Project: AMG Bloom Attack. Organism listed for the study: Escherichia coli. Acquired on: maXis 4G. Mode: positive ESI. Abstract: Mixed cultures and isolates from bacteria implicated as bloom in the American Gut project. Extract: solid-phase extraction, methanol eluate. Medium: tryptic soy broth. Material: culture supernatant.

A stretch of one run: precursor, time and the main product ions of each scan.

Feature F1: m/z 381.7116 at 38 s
84.0436; 828 / 84.0807; 1402 / 86.0936; 370 / 91.0538; 1676 / 107.0445; 266 / 110.0722; 306 / 119.0488; 1726 / 120.0811; 495 / 122.0990; 272 / 128.0811; 410 / 129.0645; 508 / 129.1021; 2595 / 136.0751; 9999 / 137.0792; 743 / 147.0433; 619 / 181.0983; 1927 / 182.0951; 286 / 215.1397; 1551 / 239.1487; 767 / 240.0971; 323 / 240.1319; 1006 / 257.1615; 485 / 264.1337; 283 / 275.1026; 545 / 283.1494; 289 / 291.1751; 528 / 292.1319; 1070 / 300.1790; 269 / 343.2307; 353 / 344.2459; 427 / 350.1938; 286 / 364.6833; 404 / 365.1918; 319 / 368.1976; 283 / 380.2006; 384 / 381.7128; 716

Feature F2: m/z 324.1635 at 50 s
84.0432; 340 / 86.0965; 763 / 87.0772; 345 / 110.0687; 481 / 112.0864; 1764 / 115.0869; 453 / 129.1014; 508 / 141.1034; 350 / 151.0863; 313 / 164.0934; 3032 / 175.1174; 338 / 178.0900; 609 / 183.1247; 842 / 183.1491; 2364 / 185.0933; 375 / 195.0785; 621 / 196.0776; 363 / 200.1499; 2741 / 201.0845; 1405 / 209.1023; 340 / 210.0888; 9999 / 211.0892; 706 / 212.1026; 508 / 213.0873; 1376 / 227.1128; 366 / 229.1541; 2610 / 230.1637; 317 / 244.1431; 713 / 255.1096; 727 / 269.1598; 2479 / 271.1544; 451 / 272.1363; 7402 / 273.1396; 839 / 283.1571; 361 / 292.1634; 4914 / 301.1608; 2208

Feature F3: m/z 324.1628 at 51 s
84.0790; 414 / 110.0724; 759 / 112.0855; 1771 / 115.0874; 715 / 120.0810; 449 / 125.0718; 442 / 129.1012; 414 / 130.0634; 785 / 155.0871; 414 / 157.1095; 555 / 159.0889; 598 / 164.0929; 3847 / 177.1021; 442 / 178.0932; 1028 / 183.1226; 989 / 183.1488; 2661 / 184.1172; 559 / 188.0715; 668 / 195.0847; 1157 / 200.1497; 2553 / 201.0835; 1885 / 205.0951; 536 / 210.0893; 9999 / 211.0907; 536 / 213.0891; 1232 / 229.1559; 2185 / 244.1368; 434 / 255.1055; 1227 / 269.1613; 3200 / 271.1511; 844 / 272.1348; 7343 / 273.1381; 942 / 289.1669; 461 / 292.1633; 6088 / 301.1593; 2575 / 322.1812; 410

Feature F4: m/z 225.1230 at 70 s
84.0432; 5771 / 85.0674; 707 / 86.0958; 8715 / 87.0988; 652 / 110.0725; 596 / 113.0700; 466 / 113.1059; 875 / 117.0586; 596 / 118.0703; 484 / 120.0762; 484 / 134.0950; 4785 / 135.0969; 782 / 142.1030; 559 / 144.0803; 8173 / 145.0757; 1340 / 147.0939; 1210 / 159.9703; 801 / 161.1084; 5082 / 165.1069; 1043 / 166.1005; 540 / 178.1077; 726 / 179.1182; 1992 / 180.1164; 503 / 181.1333; 652 / 186.0577; 540 / 195.1360; 596 / 197.1275; 9999 / 198.1303; 875 / 200.9995; 521 / 207.2183; 484 / 208.0976; 484 / 210.0811; 521 / 213.0562; 559 / 213.0896; 1024 / 222.0937; 838 / 225.1269; 6332

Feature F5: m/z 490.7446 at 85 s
84.0433; 215 / 84.0795; 406 / 86.0955; 210 / 110.0706; 1345 / 116.0700; 1243 / 120.0801; 223 / 129.1008; 843 / 176.1170; 287 / 217.1339; 224 / 226.1168; 319 / 229.1526; 358 / 244.1293; 549 / 245.1295; 345 / 261.1213; 348 / 303.1531; 214 / 341.1799; 284 / 360.6868; 9999 / 361.1879; 4194 / 361.6899; 808 / 488.2517; 363

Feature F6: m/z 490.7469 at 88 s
84.0811; 366 / 86.0970; 231 / 110.0711; 1200 / 116.0700; 1680 / 129.1016; 1104 / 176.1195; 296 / 226.1187; 237 / 229.1566; 287 / 244.1285; 346 / 245.1290; 218 / 261.1238; 306 / 303.1565; 215 / 341.1821; 309 / 360.6884; 9999 / 361.1902; 4602 / 361.6922; 883 / 488.2495; 317

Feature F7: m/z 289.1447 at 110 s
82.0599; 1980 / 84.0424; 2971 / 86.0964; 3664 / 97.0671; 2228 / 106.0503; 4455 / 110.0814; 2871 / 118.0683; 2129 / 120.0791; 9950 / 129.0994; 3266 / 130.0648; 9999 / 139.0866; 2425 / 158.0950; 1832 / 159.0882; 5546 / 166.0894; 1832 / 170.0575; 2326 / 176.1167; 2079 / 180.1110; 1782 / 180.1313; 1931 / 188.0706; 2822 / 195.1102; 3415 / 199.0721; 2079 / 207.1124; 2524 / 209.1319; 2178 / 214.0433; 1782 / 217.1395; 2573 / 225.1384; 4604 / 227.1041; 2573 / 228.1061; 1881 / 234.1423; 3911 / 236.1359; 1881 / 237.1019; 2524 / 240.1319; 2971 / 245.1297; 2971 / 257.1429; 9506 / 258.1427; 4406 / 281.1244; 2129

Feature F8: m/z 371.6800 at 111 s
76.0369; 1316 / 82.0682; 947 / 86.0954; 2053 / 110.0665; 1526 / 119.0526; 1017 / 120.0805; 895 / 129.0993; 2649 / 136.0751; 9999 / 137.0776; 1404 / 141.1047; 772 / 148.0617; 737 / 155.0786; 1299 / 157.1100; 2386 / 195.1185; 983 / 195.1503; 1404 / 203.1421; 684 / 209.1265; 666 / 217.1347; 789 / 221.1340; 702 / 223.1478; 772 / 227.1120; 912 / 233.1286; 895 / 237.1334; 1280 / 239.1060; 859 / 240.1357; 912 / 242.1872; 1632 / 245.1168; 666 / 252.1426; 895 / 275.1491; 684 / 291.0778; 754 / 305.1149; 1299 / 320.1697; 1930 / 329.0240; 1175 / 331.0669; 649 / 338.1590; 754 / 346.7248; 684

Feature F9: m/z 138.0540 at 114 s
92.0471; 546 / 95.0578; 409 / 96.0679; 877 / 106.0518; 351 / 108.0695; 565 / 109.0742; 2008 / 120.0443; 9999 / 121.0471; 1150 / 121.0740; 3430 / 122.0708; 312 / 122.9840; 370 / 138.0525; 1345

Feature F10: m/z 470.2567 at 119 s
86.0962; 497 / 110.0709; 220 / 123.0910; 715 / 125.0704; 209 / 130.0494; 310 / 147.0767; 1045 / 151.0867; 807 / 153.1391; 465 / 163.1214; 397 / 171.0939; 349 / 181.0956; 1208 / 181.1342; 2685 / 199.0898; 960 / 200.0954; 231 / 209.1290; 1312 / 227.0846; 1011 / 229.0987; 1147 / 244.1289; 9999 / 245.1322; 1028 / 249.0989; 231 / 342.1760; 216 / 343.2014; 301 / 452.2441; 494 / 453.2486; 345

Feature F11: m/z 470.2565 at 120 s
84.0825; 220 / 86.0965; 213 / 110.0705; 339 / 123.0913; 473 / 125.0692; 233 / 130.0491; 584 / 139.0872; 265 / 147.0753; 1227 / 151.0858; 638 / 153.1380; 503 / 163.1233; 349 / 171.0945; 241 / 181.1002; 530 / 181.1334; 3672 / 182.1335; 311 / 199.0883; 1124 / 209.1308; 914 / 227.0856; 1340 / 229.1027; 542 / 244.1293; 9999 / 245.1340; 974 / 399.2132; 206 / 452.2467; 474

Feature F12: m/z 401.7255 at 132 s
84.0432; 311 / 84.0800; 2898 / 101.0698; 203 / 101.1066; 326 / 115.0854; 290 / 129.1012; 1256 / 130.0491; 804 / 136.0748; 1582 / 147.0757; 2846 / 155.1168; 303 / 181.1330; 599 / 182.1287; 319 / 183.1124; 226 / 183.1483; 539 / 197.1276; 204 / 200.1386; 348 / 226.1189; 215 / 227.1020; 1463 / 233.1281; 665 / 244.1283; 9999 / 245.1315; 1070 / 247.1421; 300 / 261.1228; 1017 / 266.1692; 352 / 271.2122; 315 / 281.1961; 670 / 282.1817; 339 / 299.2068; 2289 / 300.2108; 388 / 338.8462; 521 / 339.1792; 224 / 396.2604; 1100 / 397.2637; 236

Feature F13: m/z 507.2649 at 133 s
84.0427; 418 / 84.0800; 1086 / 86.0943; 243 / 102.0528; 223 / 110.0705; 4838 / 111.0732; 329 / 120.0799; 782 / 129.1017; 1670 / 130.0855; 400 / 136.0753; 281 / 138.0665; 292 / 147.1129; 521 / 155.0930; 320 / 181.0966; 1410 / 215.1357; 322 / 217.1304; 412 / 226.1547; 471 / 229.1006; 716 / 231.1137; 267 / 244.1650; 2690 / 245.1699; 368 / 248.1519; 501 / 259.1051; 241 / 266.1608; 1064 / 277.1192; 303 / 371.6896; 245 / 377.1969; 456 / 385.6868; 273 / 395.2048; 345 / 396.2089; 223 / 434.2148; 259 / 438.7314; 261 / 485.2371; 290 / 485.7394; 313 / 498.7591; 253 / 507.2649; 9999

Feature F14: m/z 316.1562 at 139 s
84.0407; 270 / 86.0931; 961 / 104.0491; 1775 / 112.0831; 1009 / 112.1082; 914 / 115.0826; 260 / 129.0981; 228 / 140.0770; 302 / 141.0977; 271 / 141.1342; 222 / 155.1129; 632 / 157.1025; 368 / 169.1286; 607 / 183.1185; 1111 / 183.1444; 490 / 188.0884; 2091 / 195.0694; 401 / 197.1222; 1166 / 198.1251; 242 / 200.1440; 1252 / 201.1175; 4270 / 202.0857; 610 / 202.1205; 532 / 213.0808; 909 / 227.1061; 756 / 229.1483; 3474 / 230.1512; 403 / 255.1009; 626 / 272.1276; 9999 / 273.1302; 1041 / 292.1548; 366 / 314.1989; 611

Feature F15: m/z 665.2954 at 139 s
86.0931; 1100 / 110.0675; 446 / 116.0662; 304 / 129.0982; 285 / 136.0713; 2379 / 140.0649; 201 / 159.0715; 268 / 183.1073; 458 / 185.0859; 206 / 201.1178; 1537 / 203.0966; 9999 / 204.0993; 745 / 207.1067; 303 / 229.1115; 4509 / 230.1143; 517 / 231.0903; 334 / 235.1093; 362 / 244.1237; 420 / 245.0694; 276 / 253.1216; 243 / 300.1473; 3310 / 301.1501; 529 / 350.1244; 256 / 366.1548; 843 / 435.2126; 2522 / 436.2152; 613 / 463.2049; 2719 / 464.2089; 742 / 547.7594; 231 / 560.2555; 317 / 605.2737; 400 / 605.7754; 249 / 662.3088; 296 / 662.8035; 3628 / 663.3045; 2499 / 665.2963; 2104

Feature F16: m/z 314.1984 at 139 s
84.0413; 487 / 84.0779; 688 / 86.0937; 857 / 104.0493; 1869 / 112.0834; 1554 / 112.1074; 606 / 115.0824; 372 / 120.0779; 552 / 129.0979; 684 / 130.0459; 390 / 139.1188; 1302 / 140.0765; 303 / 141.0999; 484 / 155.1129; 647 / 157.1028; 495 / 167.1131; 644 / 169.1287; 578 / 183.1178; 1562 / 183.1421; 453 / 185.0894; 314 / 188.0888; 2269 / 195.0698; 518 / 195.1058; 942 / 197.1219; 832 / 200.1451; 1975 / 201.1175; 2519 / 202.0852; 492 / 213.0807; 1317 / 227.1059; 1000 / 229.1477; 3327 / 230.1510; 374 / 255.1012; 840 / 272.1273; 9999 / 273.1304; 909 / 292.1561; 359 / 314.1974; 559

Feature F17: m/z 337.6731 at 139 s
84.0411; 918 / 84.0773; 202 / 101.0668; 200 / 115.0835; 260 / 116.0668; 312 / 130.0455; 1681 / 136.0707; 1462 / 143.1133; 7577 / 144.1167; 523 / 147.0715; 2075 / 171.1077; 1539 / 227.0958; 1119 / 233.1219; 1935 / 234.1232; 265 / 244.1217; 9999 / 245.1250; 1018 / 261.1156; 1484 / 262.1163; 235 / 268.1579; 491

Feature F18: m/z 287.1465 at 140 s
112.0802; 1306 / 113.0655; 497 / 115.0802; 242 / 116.0641; 9999 / 117.0676; 529 / 120.0742; 1555 / 127.0796; 1627 / 140.0753; 302 / 142.0901; 3215 / 154.0895; 246 / 155.0728; 821 / 156.0863; 404 / 157.0988; 487 / 169.0995; 1307 / 186.1252; 2231 / 197.0925; 726 / 214.1192; 6767 / 215.1217; 600 / 217.1222; 274 / 263.1266; 214

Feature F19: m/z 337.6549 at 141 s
84.0375; 638 / 84.0751; 203 / 101.0631; 236 / 115.0759; 220 / 130.0402; 1642 / 136.0656; 1122 / 143.1070; 6718 / 144.1100; 507 / 147.0650; 1855 / 171.0998; 1543 / 227.0863; 1168 / 233.1120; 1760 / 234.1145; 214 / 244.1116; 9999 / 245.1141; 771 / 261.1042; 1327 / 268.1479; 362

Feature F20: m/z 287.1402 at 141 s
86.0890; 367 / 98.0520; 316 / 110.0611; 251 / 112.0785; 1540 / 113.0625; 326 / 115.0788; 265 / 116.0619; 9999 / 117.0645; 825 / 120.0718; 1564 / 121.0746; 222 / 127.0771; 1649 / 140.0717; 283 / 142.0866; 4204 / 155.0705; 1001 / 156.0814; 457 / 157.0958; 495 / 169.0963; 1678 / 172.0956; 220 / 186.1210; 2519 / 197.0905; 556 / 214.1138; 6772 / 215.1178; 541 / 217.1158; 240

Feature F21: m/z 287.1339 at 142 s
84.0746; 214 / 86.0882; 738 / 110.0619; 467 / 112.0748; 1255 / 113.0590; 501 / 116.0592; 9999 / 117.0616; 344 / 120.0693; 1863 / 124.0736; 219 / 127.0742; 1451 / 129.0900; 287 / 139.0831; 243 / 142.0840; 3325 / 154.0815; 217 / 155.0668; 533 / 156.0764; 344 / 157.0931; 523 / 169.0925; 1664 / 186.1169; 1647 / 187.1230; 305 / 197.0864; 386 / 214.1094; 6298 / 215.1098; 465 / 217.1134; 329 / 263.1171; 239 / 283.1596; 236

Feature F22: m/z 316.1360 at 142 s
84.0358; 2125 / 84.0716; 809 / 86.0885; 1728 / 101.0604; 456 / 102.0445; 597 / 104.0434; 1872 / 110.0610; 522 / 112.0744; 1481 / 115.0748; 423 / 116.0611; 494 / 120.0690; 1700 / 129.0908; 1910 / 130.0364; 963 / 140.0698; 461 / 141.0857; 397 / 147.0634; 648 / 155.0986; 433 / 157.0927; 530 / 164.0660; 335 / 180.0893; 359 / 183.1086; 1782 / 188.0775; 2286 / 195.0600; 458 / 197.1076; 407 / 200.1323; 1780 / 201.1032; 673 / 213.0674; 1395 / 227.0921; 1030 / 229.1334; 2912 / 230.1339; 673 / 240.1083; 530 / 244.1068; 394 / 255.0838; 730 / 272.1097; 9999 / 273.1122; 1116 / 292.1364; 453

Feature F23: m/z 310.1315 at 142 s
84.0704; 1340 / 101.0956; 243 / 104.0403; 7973 / 105.0431; 438 / 106.0359; 273 / 116.0568; 478 / 120.0660; 1567 / 129.0868; 1152 / 130.0709; 1003 / 147.0950; 1578 / 181.0767; 257 / 199.0912; 237 / 201.0834; 202 / 217.1086; 1599 / 226.1305; 888 / 244.1374; 9999 / 245.1013; 1322 / 245.1226; 1042 / 245.1350; 1091 / 286.1329; 880 / 300.1339; 234 / 310.1317; 290

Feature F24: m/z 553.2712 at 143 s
86.0858; 355 / 120.0662; 498 / 130.0344; 635 / 136.0592; 505 / 147.0590; 1737 / 169.1131; 375 / 183.1279; 1208 / 211.1199; 1337 / 227.0766; 409 / 244.1011; 9999 / 245.0871; 2700 / 246.0915; 253 / 310.1771; 677 / 343.1581; 639 / 440.2003; 370 / 553.2712; 6908

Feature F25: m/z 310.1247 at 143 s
84.0688; 1907 / 86.0859; 285 / 104.0380; 8798 / 105.0415; 427 / 106.0333; 395 / 116.0540; 803 / 120.0636; 1683 / 129.0837; 1237 / 130.0305; 262 / 130.0677; 915 / 147.0923; 2001 / 153.0812; 208 / 181.0727; 238 / 199.0880; 318 / 201.0767; 273 / 209.0994; 204 / 217.1034; 1998 / 226.1247; 986 / 238.0959; 299 / 244.1324; 9999 / 245.0955; 1143 / 245.1319; 1185 / 246.0986; 205 / 251.0880; 271 / 279.0779; 425 / 286.1265; 967 / 300.1273; 213 / 310.1239; 327

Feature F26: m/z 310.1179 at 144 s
84.0304; 895 / 84.0672; 2086 / 86.0827; 917 / 104.0358; 7582 / 105.0365; 365 / 106.0329; 369 / 115.0702; 246 / 116.0512; 2209 / 120.0616; 1915 / 123.0718; 354 / 129.0807; 1617 / 130.0288; 815 / 130.0660; 987 / 136.0535; 338 / 147.0513; 380 / 147.0882; 1493 / 151.0622; 541 / 166.0638; 240 / 167.0922; 279 / 181.0684; 220 / 199.0841; 607 / 201.0776; 319 / 211.1083; 283 / 212.1069; 323 / 217.0980; 1606 / 226.1198; 1266 / 238.0918; 732 / 244.1272; 9999 / 245.0934; 1007 / 245.1319; 846 / 251.0819; 567 / 265.1151; 220 / 279.0715; 792 / 286.1206; 1246 / 300.1230; 501 / 310.1177; 202

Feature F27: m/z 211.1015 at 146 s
86.0791; 1352 / 98.0393; 479 / 99.0443; 50 / 114.0677; 304 / 127.0618; 82 / 137.0454; 100 / 138.0992; 611 / 153.0349; 193 / 154.0422; 1078 / 155.0478; 131 / 155.1220; 358 / 166.0905; 67 / 183.1122; 1132 / 184.1174; 92 / 194.0740; 73 / 211.1014; 9999

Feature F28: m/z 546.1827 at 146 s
86.0789; 363 / 116.0464; 1838 / 120.0556; 213 / 136.0478; 2715 / 137.0497; 256 / 143.0880; 1024 / 171.0784; 763 / 199.0659; 213 / 215.0958; 738 / 227.0567; 367 / 233.0813; 4890 / 234.0837; 696 / 261.0714; 7909 / 262.0732; 1222 / 268.1118; 1439 / 269.1138; 220 / 279.0778; 1138 / 376.1111; 9999 / 377.1145; 1998 / 378.1148; 263 / 403.1535; 429 / 427.1713; 210 / 431.1415; 699 / 463.1648; 294 / 543.2118; 275 / 546.1826; 446

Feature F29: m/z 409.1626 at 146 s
83.0432; 1490 / 84.0636; 456 / 86.0784; 865 / 98.0757; 314 / 102.0340; 285 / 110.0488; 291 / 112.0892; 567 / 129.0747; 327 / 136.0465; 306 / 139.0950; 5351 / 140.0984; 374 / 141.1099; 420 / 147.0469; 694 / 153.0707; 2522 / 167.0840; 4333 / 168.0860; 427 / 169.0991; 1664 / 181.0598; 551 / 183.1131; 305 / 195.0734; 8915 / 196.0758; 615 / 197.0884; 2727 / 198.0865; 332 / 212.0863; 296 / 215.0956; 9999 / 216.0953; 890 / 217.0765; 572 / 227.0584; 517 / 244.0809; 2043 / 292.1055; 379 / 294.1217; 597 / 298.1159; 4880 / 299.1219; 544 / 312.1291; 337 / 321.1140; 334 / 365.1834; 427

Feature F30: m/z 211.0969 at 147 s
86.0766; 1184 / 98.0370; 307 / 114.0652; 182 / 127.0572; 70 / 138.0958; 303 / 153.0313; 122 / 154.0388; 562 / 155.0470; 66 / 155.1187; 252 / 183.1085; 958 / 184.1095; 136 / 194.0732; 52 / 195.0483; 188 / 211.0970; 9999

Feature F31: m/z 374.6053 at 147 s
84.0252; 1042 / 84.0615; 1152 / 86.0763; 514 / 94.0437; 245 / 102.0316; 567 / 104.0289; 1148 / 116.0444; 897 / 120.0539; 1047 / 122.0330; 513 / 129.0731; 970 / 130.0568; 773 / 134.0398; 218 / 140.0376; 449 / 147.0801; 1495 / 167.0435; 6279 / 168.0463; 518 / 185.0506; 3398 / 186.0521; 335 / 188.0322; 232 / 215.0366; 1221 / 217.0847; 1761 / 226.1055; 888 / 233.0430; 4145 / 234.0440; 347 / 243.0260; 438 / 244.1110; 9999 / 245.0910; 1306 / 245.1097; 1216 / 261.0337; 332 / 340.0580; 410

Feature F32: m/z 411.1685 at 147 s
83.0413; 732 / 86.0766; 617 / 98.0748; 482 / 110.0449; 323 / 112.0861; 644 / 116.0436; 546 / 139.0911; 3320 / 140.0930; 226 / 141.1057; 319 / 153.0679; 3059 / 154.0710; 330 / 167.0805; 2145 / 168.0831; 258 / 169.0956; 1826 / 181.0577; 485 / 195.0694; 3921 / 196.0722; 529 / 197.0842; 3354 / 198.0862; 228 / 215.0910; 9999 / 216.0935; 755 / 294.1162; 532 / 298.1099; 5161 / 299.1118; 520 / 365.1732; 511 / 393.1613; 223 / 411.1692; 2622

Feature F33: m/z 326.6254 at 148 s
84.0231; 710 / 86.0750; 3320 / 101.0458; 248 / 115.0577; 318 / 130.0177; 1274 / 147.0403; 2090 / 169.0924; 2369 / 183.1041; 219 / 185.1197; 4006 / 186.1221; 417 / 191.1009; 374 / 197.0798; 1442 / 211.0932; 412 / 213.1076; 1771 / 227.0473; 1461 / 244.0698; 9999 / 245.0723; 896 / 310.1363; 1346 / 311.1390; 264

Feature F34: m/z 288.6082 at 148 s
86.0749; 2839 / 95.0365; 330 / 110.0440; 9999 / 111.0458; 323 / 116.0418; 8056 / 117.0449; 378 / 138.0329; 478 / 161.0680; 330 / 178.0901; 2181 / 179.0929; 251 / 206.0799; 326 / 223.1008; 3977 / 224.1027; 438 / 251.0888; 4211 / 252.0916; 607

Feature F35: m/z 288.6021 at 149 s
83.0379; 321 / 86.0731; 2556 / 95.0345; 246 / 110.0414; 9999 / 111.0441; 463 / 116.0391; 7787 / 117.0422; 395 / 138.0292; 364 / 161.0659; 370 / 178.0861; 2262 / 179.0895; 244 / 183.1004; 331 / 206.0734; 260 / 223.0959; 4108 / 224.0981; 474 / 251.0837; 5200 / 252.0860; 640

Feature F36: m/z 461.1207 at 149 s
86.0732; 300 / 101.0438; 270 / 110.0415; 835 / 157.0551; 1184 / 178.0862; 364 / 205.0458; 1306 / 223.0959; 579 / 229.0937; 9999 / 230.0962; 1028 / 233.0334; 511 / 251.0831; 997

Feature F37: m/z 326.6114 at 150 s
84.0194; 634 / 86.0712; 4011 / 101.0404; 237 / 115.0541; 246 / 116.0353; 266 / 128.0703; 1650 / 130.0118; 1554 / 147.0338; 2203 / 169.0848; 2110 / 183.0960; 307 / 185.0769; 229 / 185.1118; 3776 / 186.1151; 525 / 191.0912; 378 / 195.0549; 240 / 197.0714; 1575 / 211.0845; 369 / 213.0651; 424 / 213.0990; 1606 / 214.1007; 222 / 217.0548; 301 / 227.0373; 1644 / 244.0592; 9999 / 245.0614; 865 / 310.1229; 1217 / 311.1250; 268

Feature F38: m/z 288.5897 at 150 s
83.0340; 276 / 86.0694; 2810 / 95.0303; 270 / 110.0367; 9999 / 111.0394; 532 / 116.0341; 8857 / 117.0373; 415 / 138.0231; 414 / 161.0590; 438 / 178.0785; 2279 / 179.0813; 244 / 183.0925; 362 / 206.0643; 311 / 211.0778; 240 / 223.0864; 4602 / 224.0885; 473 / 251.0726; 5829 / 252.0756; 815

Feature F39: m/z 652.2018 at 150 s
86.0695; 408 / 130.0094; 544 / 147.0302; 1846 / 169.0808; 1665 / 183.0922; 224 / 185.1069; 1164 / 197.0674; 1064 / 211.0782; 344 / 213.0940; 1311 / 227.0328; 420 / 229.0847; 216 / 244.0537; 9999 / 245.0540; 1166 / 310.1167; 1061 / 381.1674; 414 / 409.1542; 1608 / 410.1577; 420 / 427.1220; 389 / 440.1145; 3850 / 441.1159; 934 / 652.2015; 1758

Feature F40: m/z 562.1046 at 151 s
104.0179; 1087 / 130.0430; 946 / 141.0196; 404 / 157.0452; 218 / 175.0496; 668 / 183.0891; 219 / 185.0310; 981 / 203.0354; 695 / 229.0791; 9999 / 230.0818; 1348 / 316.0282; 1028 / 334.0326; 202 / 360.0760; 1476 / 361.0804; 294 / 562.1088; 388
